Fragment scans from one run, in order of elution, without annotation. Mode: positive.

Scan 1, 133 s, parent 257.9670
{"mzs": [84.0808, 230.2476, 234.9515, 252.9620, 257.9675], "intensities": [25, 6, 100, 7, 13]}

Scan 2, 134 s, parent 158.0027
{"mzs": [78.9971, 90.9766, 97.0076, 106.9919, 112.0756, 112.1120, 125.0025], "intensities": [8, 6, 47, 40, 5, 8, 100]}

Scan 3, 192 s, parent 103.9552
{"mzs": [58.0656, 60.0812, 62.9294, 87.0441], "intensities": [31, 26, 100, 8]}

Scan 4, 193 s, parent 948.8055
{"mzs": [51.0584, 59.0496, 91.9297, 225.9418, 311.2928, 312.2971, 686.3716], "intensities": [6, 33, 10, 8, 100, 36, 9]}

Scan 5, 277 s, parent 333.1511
{"mzs": [62.9822, 90.9767, 129.9876, 197.9752, 305.1482, 333.1517], "intensities": [27, 20, 100, 17, 4, 93]}

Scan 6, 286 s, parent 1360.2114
{"mzs": [59.0495, 321.2393, 374.4069, 425.9624, 547.9901, 691.5999, 692.6009, 956.0499, 1100.8024, 1324.5203], "intensities": [5, 85, 4, 4, 4, 100, 17, 5, 4, 5]}

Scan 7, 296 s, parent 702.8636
{"mzs": [90.9765, 158.9639, 226.9515, 362.9242, 401.9493], "intensities": [41, 44, 100, 13, 4]}

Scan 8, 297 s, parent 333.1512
{"mzs": [62.9820, 90.9765, 129.9875, 197.9749, 333.1512], "intensities": [22, 21, 100, 13, 76]}

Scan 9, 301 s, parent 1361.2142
{"mzs": [59.0497, 321.2393, 322.2433, 691.5986, 692.6079], "intensities": [11, 100, 18, 63, 41]}

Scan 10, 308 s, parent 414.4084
{"mzs": [89.0598, 133.0858, 411.4476, 414.4099], "intensities": [28, 18, 5, 100]}

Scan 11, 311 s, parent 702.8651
{"mzs": [90.9766, 158.9640, 226.9513, 226.9719, 294.9373, 362.9277], "intensities": [57, 51, 100, 5, 4, 15]}

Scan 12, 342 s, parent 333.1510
{"mzs": [62.9821, 80.9477, 90.9765, 129.9875, 138.1652, 190.1652, 197.9743, 333.1510], "intensities": [16, 3, 15, 75, 4, 4, 4, 100]}

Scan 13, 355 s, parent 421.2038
{"mzs": [80.9479, 90.9766, 95.0862, 146.9813, 183.1798, 216.9237, 227.2006, 284.8147, 321.1419, 421.2012], "intensities": [7, 17, 4, 9, 3, 4, 34, 7, 6, 100]}

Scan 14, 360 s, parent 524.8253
{"mzs": [184.8888, 185.8894, 252.8760, 320.8634], "intensities": [100, 5, 95, 47]}

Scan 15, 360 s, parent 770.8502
{"mzs": [90.9765, 158.9640, 226.9514, 362.9264, 430.9130], "intensities": [53, 56, 100, 14, 5]}

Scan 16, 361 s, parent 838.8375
{"mzs": [90.9765, 158.9640, 226.9514, 294.9381, 362.9262, 430.9135], "intensities": [45, 57, 100, 4, 18, 11]}

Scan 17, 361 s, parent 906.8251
{"mzs": [90.9765, 158.9640, 226.9514, 362.9261, 430.9132], "intensities": [38, 47, 100, 13, 9]}

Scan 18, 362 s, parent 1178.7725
{"mzs": [90.9766, 158.9640, 226.9516, 362.9261, 430.9127], "intensities": [29, 40, 100, 13, 4]}

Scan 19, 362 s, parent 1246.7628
{"mzs": [90.9764, 158.9640, 226.9516, 333.3187, 362.9250, 430.9121, 670.1636, 1059.4368, 1210.0388], "intensities": [30, 51, 100, 4, 5, 6, 5, 5, 5]}

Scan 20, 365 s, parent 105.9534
{"mzs": [64.0160, 64.9276, 88.0759], "intensities": [22, 100, 5]}

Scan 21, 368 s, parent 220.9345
{"mzs": [90.9765, 112.1118, 153.9798, 174.9848, 175.9617, 179.1538, 198.0006, 198.9772], "intensities": [100, 6, 5, 16, 5, 5, 8, 4]}

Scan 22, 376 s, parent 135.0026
{"mzs": [56.9652, 64.9277, 71.0293, 84.9597, 90.0006, 91.0005, 99.0060, 100.0057, 102.9701, 113.9636, 120.9805, 121.9566, 123.9644, 131.9738], "intensities": [11, 18, 29, 69, 14, 100, 9, 67, 17, 23, 9, 22, 14, 13]}

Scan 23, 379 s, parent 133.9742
{"mzs": [74.9377, 84.9597, 89.0019, 90.0006, 91.0004, 98.0071, 99.0059, 100.0057, 101.0110, 113.9635, 115.9639, 117.9593, 119.9570, 121.9565], "intensities": [5, 17, 33, 100, 31, 17, 48, 16, 14, 6, 5, 11, 24, 7]}

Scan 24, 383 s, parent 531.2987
{"mzs": [84.9597, 204.9338, 214.9167, 232.9279, 250.9387, 344.8762, 362.8870, 380.8954], "intensities": [6, 14, 26, 100, 59, 5, 27, 19]}

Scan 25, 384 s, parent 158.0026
{"mzs": [78.9971, 84.9597, 97.0075, 106.9919, 112.1120, 115.9639, 125.0024], "intensities": [8, 7, 45, 42, 8, 5, 100]}

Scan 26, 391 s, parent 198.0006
{"mzs": [84.9597, 97.0075, 106.9918, 113.9636, 125.0024, 156.9745, 158.0027, 174.9848, 175.9552, 176.0131, 179.9901, 184.9600, 198.0007], "intensities": [15, 6, 16, 5, 37, 8, 17, 100, 6, 11, 5, 4, 39]}

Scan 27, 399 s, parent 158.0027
{"mzs": [55.9348, 78.9971, 97.0075, 106.9918, 111.9682, 112.1119, 125.0024, 128.9505, 135.9452, 146.9612], "intensities": [8, 8, 45, 41, 5, 6, 100, 8, 4, 6]}

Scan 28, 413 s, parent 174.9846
{"mzs": [56.9652, 78.9971, 84.9597, 97.0076, 106.9919, 125.0025, 128.1067, 148.0183, 152.0129, 156.9746, 158.0028, 163.9627, 166.0292, 174.9848], "intensities": [6, 4, 20, 26, 42, 100, 5, 5, 6, 7, 22, 6, 5, 89]}

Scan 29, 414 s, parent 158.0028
{"mzs": [55.9348, 78.9971, 97.0075, 106.9918, 125.0024, 128.9505, 135.9452, 146.9612], "intensities": [10, 12, 44, 54, 100, 11, 5, 5]}

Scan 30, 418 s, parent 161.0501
{"mzs": [56.9426, 72.9373, 84.9597, 90.9476, 102.9701, 113.9636, 114.9652, 120.9808, 131.9741, 132.9765, 138.0340, 141.9586, 143.9968, 161.0499], "intensities": [7, 22, 64, 16, 14, 100, 8, 7, 52, 5, 28, 5, 5, 5]}

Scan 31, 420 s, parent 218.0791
{"mzs": [72.0810, 84.9597, 102.9704, 149.0125, 177.0072, 180.9315, 191.0232, 191.9414, 194.9435, 199.9964, 200.1279, 200.1648, 200.9466, 218.0808], "intensities": [6, 23, 6, 7, 5, 6, 6, 18, 43, 9, 100, 9, 8, 29]}

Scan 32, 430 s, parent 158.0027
{"mzs": [55.9348, 78.9971, 97.0075, 106.9918, 125.0024, 128.9506, 135.9452, 146.9612, 153.9558], "intensities": [15, 10, 45, 47, 100, 15, 7, 8, 4]}

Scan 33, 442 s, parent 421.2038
{"mzs": [70.9768, 84.9599, 133.0529, 161.9983, 227.2003, 257.9386, 306.0293, 380.9045, 407.8781, 416.8871, 421.2015], "intensities": [4, 5, 6, 5, 92, 6, 6, 44, 5, 5, 100]}

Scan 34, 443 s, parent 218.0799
{"mzs": [56.9652, 84.9597, 102.9701, 149.0119, 180.9309, 190.0854, 191.0228, 191.9406, 194.9434, 199.9969, 200.1279, 200.1649, 200.9462, 218.0807], "intensities": [6, 25, 6, 5, 9, 7, 6, 15, 43, 9, 100, 9, 12, 34]}

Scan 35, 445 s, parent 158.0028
{"mzs": [55.9348, 78.9971, 97.0075, 106.9918, 125.0024, 128.9506, 135.9452, 146.9612, 153.9558], "intensities": [13, 10, 45, 46, 100, 13, 6, 8, 4]}

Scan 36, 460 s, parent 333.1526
{"mzs": [84.9595, 135.0024, 194.9837, 227.2009, 294.8723, 294.9313, 310.3763, 310.8754, 317.3709, 319.3811, 319.8814, 330.3911, 330.8895, 333.1514], "intensities": [7, 10, 2, 19, 2, 2, 13, 2, 6, 16, 2, 2, 2, 100]}

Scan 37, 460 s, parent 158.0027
{"mzs": [55.9348, 78.9971, 97.0075, 106.9918, 125.0024, 128.9505, 135.9452, 146.9612], "intensities": [10, 9, 45, 43, 100, 11, 5, 7]}

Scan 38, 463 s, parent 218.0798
{"mzs": [84.9597, 149.0121, 176.0704, 180.9311, 190.0846, 191.0230, 191.9412, 192.9401, 194.9434, 199.9957, 200.1279, 200.1652, 200.9464, 218.0806], "intensities": [28, 8, 6, 7, 6, 7, 22, 6, 32, 8, 100, 7, 15, 33]}

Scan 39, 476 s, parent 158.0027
{"mzs": [55.9348, 78.9971, 97.0075, 106.9918, 125.0024, 128.9505, 135.9452, 146.9612], "intensities": [9, 9, 44, 44, 100, 10, 5, 6]}

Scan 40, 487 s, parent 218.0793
{"mzs": [84.9597, 149.0122, 173.0118, 180.9309, 182.9354, 190.0854, 191.0228, 191.9410, 194.9434, 199.9965, 200.1279, 200.1644, 200.9465, 218.0808], "intensities": [32, 9, 9, 8, 7, 7, 7, 22, 34, 7, 100, 9, 16, 31]}

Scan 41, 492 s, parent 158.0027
{"mzs": [55.9348, 78.9971, 97.0075, 106.9918, 125.0024, 128.9505, 135.9452, 146.9611], "intensities": [9, 9, 45, 44, 100, 9, 4, 6]}

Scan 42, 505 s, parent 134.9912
{"mzs": [56.9652, 57.0339, 84.9597, 90.0149, 97.0076, 97.0227, 102.0149, 102.9702, 106.0279, 111.0202, 113.9636, 120.0254, 120.9807, 133.0170], "intensities": [28, 5, 100, 5, 9, 14, 8, 24, 6, 20, 4, 7, 11, 7]}

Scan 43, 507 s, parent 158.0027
{"mzs": [55.9348, 78.9971, 97.0075, 106.9918, 125.0024, 128.9505, 135.9452, 146.9612], "intensities": [9, 9, 45, 43, 100, 8, 4, 5]}

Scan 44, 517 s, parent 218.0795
{"mzs": [84.9597, 102.9703, 149.0123, 180.9315, 182.9355, 191.0216, 191.9411, 194.9433, 199.9960, 200.1278, 200.1640, 200.9265, 200.9465, 218.0805], "intensities": [36, 7, 10, 12, 6, 10, 29, 44, 7, 100, 9, 7, 21, 38]}

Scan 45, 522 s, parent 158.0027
{"mzs": [55.9348, 78.9971, 97.0075, 106.9918, 125.0024, 128.9506, 146.9611], "intensities": [8, 9, 45, 44, 100, 8, 5]}

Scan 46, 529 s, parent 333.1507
{"mzs": [84.9597, 135.0025, 164.9124, 227.2008, 245.3037, 258.9431, 294.8720, 310.3759, 317.3737, 319.3804, 319.8796, 320.8880, 330.8901, 333.1514], "intensities": [6, 11, 2, 16, 2, 2, 2, 7, 3, 4, 2, 3, 2, 100]}

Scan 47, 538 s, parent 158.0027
{"mzs": [55.9348, 78.9971, 97.0075, 106.9918, 125.0024, 128.9506, 146.9612], "intensities": [7, 9, 45, 43, 100, 7, 4]}

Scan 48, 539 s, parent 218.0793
{"mzs": [56.9652, 84.9597, 102.9701, 149.0119, 173.0122, 180.9313, 182.9360, 191.9413, 194.9433, 199.9967, 200.1279, 200.1644, 200.9466, 218.0807], "intensities": [6, 36, 8, 9, 6, 9, 6, 25, 32, 7, 100, 8, 17, 29]}

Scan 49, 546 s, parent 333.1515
{"mzs": [57.0703, 84.9597, 135.0026, 149.0595, 227.1998, 294.8719, 310.3771, 319.3815, 320.8874, 321.3852, 322.9225, 329.8921, 330.3896, 333.1514], "intensities": [2, 7, 12, 3, 16, 2, 8, 10, 3, 2, 2, 2, 2, 100]}

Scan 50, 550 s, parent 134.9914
{"mzs": [56.9652, 57.0339, 84.9597, 90.0149, 92.9495, 97.0076, 97.0228, 102.0149, 102.9702, 106.0280, 111.0202, 120.0255, 120.9807, 133.0171], "intensities": [27, 4, 100, 6, 4, 8, 12, 8, 24, 5, 17, 7, 12, 8]}

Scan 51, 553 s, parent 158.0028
{"mzs": [55.9348, 78.9971, 97.0075, 106.9918, 125.0024, 128.9506, 146.9612], "intensities": [5, 8, 45, 43, 100, 7, 4]}

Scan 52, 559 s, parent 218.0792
{"mzs": [84.9597, 102.9701, 149.0120, 173.0119, 182.9356, 190.0860, 191.0228, 191.9410, 194.9435, 200.1279, 200.1645, 200.9256, 200.9463, 218.0806], "intensities": [37, 8, 9, 7, 11, 8, 8, 26, 32, 100, 10, 8, 22, 32]}

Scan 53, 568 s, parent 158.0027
{"mzs": [55.9348, 78.9971, 97.0075, 106.9918, 125.0024, 128.9505, 146.9611], "intensities": [6, 8, 45, 43, 100, 6, 4]}

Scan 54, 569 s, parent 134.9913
{"mzs": [56.9652, 84.9597, 88.0176, 90.0149, 97.0076, 97.0227, 102.0149, 102.9701, 111.0201, 120.0255, 120.9807, 128.0190, 133.0170], "intensities": [24, 100, 4, 6, 8, 14, 8, 24, 19, 8, 12, 4, 8]}

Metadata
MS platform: Q Exactive
Study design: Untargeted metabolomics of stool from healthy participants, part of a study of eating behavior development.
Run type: blank
Method: C18 RP-UHPLC, Q Exactive, positive mode
Study: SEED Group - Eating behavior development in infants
